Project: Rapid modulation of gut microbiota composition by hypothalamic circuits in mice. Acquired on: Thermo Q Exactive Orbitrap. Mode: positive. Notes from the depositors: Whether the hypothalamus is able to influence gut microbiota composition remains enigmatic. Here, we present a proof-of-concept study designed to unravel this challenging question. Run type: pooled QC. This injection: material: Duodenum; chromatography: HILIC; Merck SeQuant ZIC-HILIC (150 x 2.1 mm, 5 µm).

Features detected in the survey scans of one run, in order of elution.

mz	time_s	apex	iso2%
389.257	161	2.3e4	-
510.328	164	1.9e5	-
718.538	164	9.9e4	-
430.295	164	9.4e4	-
448.305	164	8.9e4	-
628.405	164	5.2e4	-
384.347	164	2.1e4	-
416.213	167	4.6e5	-
130.050	167	3.3e5	-
433.240	167	2.3e5	-
498.325	167	2.0e5	-
245.095	167	1.3e5	-
300.191	167	1.2e5	-
335.211	167	9.5e4	-
438.269	167	8.2e4	-
346.197	167	7.9e4	-
388.207	167	7.1e4	-
494.256	167	4.6e4	-
540.534	167	4.3e4	-
171.076	167	3.8e4	-
273.144	167	3.6e4	-
482.293	171	9.0e5	-
108.068	171	6.3e5	-
96.064	171	4.5e5	-
184.060	171	4.0e5	-
294.206	171	3.5e5	-
229.118	171	2.6e5	-
659.339	171	1.8e5	-
627.367	171	1.7e5	-
201.123	171	1.4e5	-
428.250	171	1.3e5	-
316.186	171	1.1e5	-
189.123	171	1.0e5	-
144.138	171	9.4e4	-
350.170	171	9.0e4	-
199.108	171	7.8e4	-
175.107	171	7.5e4	-
97.040	171	4.9e4	-
212.092	171	4.5e4	-
462.233	171	4.1e4	-
73.076	171	3.8e4	-
415.218	171	3.6e4	-
243.134	171	3.0e4	-
171.113	171	3.0e4	-
380.192	171	2.5e4	-
158.154	171	2.2e4	-
156.102	171	2.1e4	-
330.202	174	8.3e5	-
290.116	174	7.1e5	-
163.058	174	6.3e5	-
145.032	174	6.1e5	-
84.057	174	6.1e5	-
661.355	174	5.1e5	-
325.212	174	5.0e5	-
675.334	174	4.9e5	-
102.091	174	4.3e5	-
83.058	174	4.2e5	-
67.042	174	3.4e5	-
165.057	174	2.7e5	-
83.040	174	2.4e5	-
327.100	174	2.2e5	-
326.134	174	2.2e5	-
114.037	174	2.2e5	-
116.053	174	2.0e5	-
163.055	174	1.9e5	-
203.102	174	1.5e5	-
165.062	174	1.4e5	-
431.232	174	8.0e4	-
264.053	174	6.6e4	-
131.533	174	5.0e4	-
128.143	174	4.1e4	-
75.013	174	3.7e4	-
171.138	174	3.1e4	-
528.316	174	2.9e4	-
187.107	174	2.5e4	-
95.035	174	2.1e4	-
371.192	177	1.1e5	-
263.070	177	3.2e4	-
504.278	177	2.7e4	-
536.265	177	2.6e4	-
182.009	177	2.5e4	-
99.063	177	2.3e4	-
233.113	180	2.6e5	-
215.103	180	1.7e5	-
272.160	180	1.7e5	-
120.065	180	1.5e5	-
343.197	180	1.2e5	-
210.149	180	7.7e4	-
406.170	180	7.1e4	-
317.189	180	6.8e4	-
147.076	180	6.1e4	-
375.129	180	5.4e4	-
138.066	180	4.3e4	-
83.069	180	3.7e4	-
126.055	184	6.8e4	-
458.260	184	4.8e4	-
392.148	184	4.1e4	-
132.826	184	2.7e4	-
83.045	184	2.2e4	-
496.272	187	8.6e5	-
360.362	187	3.7e5	-
83.081	187	2.6e5	-
286.176	187	9.1e4	-
84.057	190	7.6e5	-
94.053	190	4.4e5	-
496.309	190	2.2e5	-
82.053	190	8.5e4	-
308.221	190	5.1e4	-
143.081	190	4.4e4	-
135.079	190	3.2e4	-
375.187	194	4.6e5	-
76.074	194	4.1e5	-
83.040	194	3.0e5	-
83.081	194	2.1e5	-
529.294	194	2.0e5	-
290.284	194	1.7e5	-
83.080	194	1.6e5	-
303.170	194	1.5e5	-
288.155	194	9.0e4	-
83.054	194	8.9e4	-
96.057	194	7.6e4	-
302.171	194	7.2e4	-
502.269	194	6.2e4	-
131.081	194	4.4e4	-
198.076	194	4.3e4	-
157.097	194	4.2e4	-
156.072	194	3.8e4	-
117.066	194	3.6e4	-
137.071	194	3.4e4	-
105.045	194	2.8e4	-
515.315	197	9.1e5	-
276.268	197	3.2e5	-
371.228	197	2.3e5	-
480.277	197	1.4e5	-
240.069	197	1.4e5	-
314.181	197	1.3e5	-
201.991	197	9.9e4	-
170.081	197	7.7e4	-
71.060	197	6.3e4	-
227.102	197	6.2e4	-
152.071	197	6.2e4	-
240.196	197	6.1e4	-
286.140	197	5.8e4	-
125.071	197	4.5e4	-
462.266	197	3.2e4	-
121.065	197	2.6e4	-
433.283	197	2.4e4	-
61.027	200	8.3e5	-
103.063	200	3.8e5	-
122.069	200	3.5e5	-
194.118	200	3.2e5	-
304.150	200	2.5e5	-
61.038	200	2.1e5	-
102.069	200	1.6e5	-
527.369	200	1.5e5	-
533.326	200	1.4e5	-
104.070	200	1.3e5	-
560.336	200	1.3e5	-
300.192	200	9.6e4	-
698.354	200	7.8e4	-
517.294	200	7.5e4	-
510.343	200	7.1e4	-
416.227	200	6.3e4	-
165.077	200	2.4e4	-
130.061	203	9.9e4	-
435.191	203	5.0e4	-
742.537	203	4.8e4	-
170.117	207	6.4e5	-
320.127	207	4.8e5	-
298.346	207	2.9e5	-
357.213	207	1.9e5	-
224.083	207	1.9e5	-
397.244	207	8.7e4	-
714.506	207	7.4e4	-
442.368	207	5.9e4	-
113.071	207	5.5e4	-
423.198	210	7.1e5	8
240.036	210	3.4e5	-
486.233	210	2.9e5	-
283.103	210	2.6e5	-
190.071	210	2.3e5	-
130.050	210	1.2e5	-
81.042	210	9.8e4	-
176.037	210	8.4e4	-
134.027	210	5.3e4	-
403.219	210	3.4e4	-
152.065	210	2.9e4	-
113.034	210	2.5e4	-
139.050	213	6.4e5	-
272.124	213	1.6e5	-
483.297	213	1.5e5	-
240.159	213	1.0e5	-
126.066	213	9.2e4	-
718.538	213	8.2e4	-
104.053	213	7.3e4	-
148.060	213	6.1e4	-
373.208	213	5.3e4	-
96.057	213	5.2e4	-
413.239	213	5.0e4	-
512.267	213	4.8e4	-
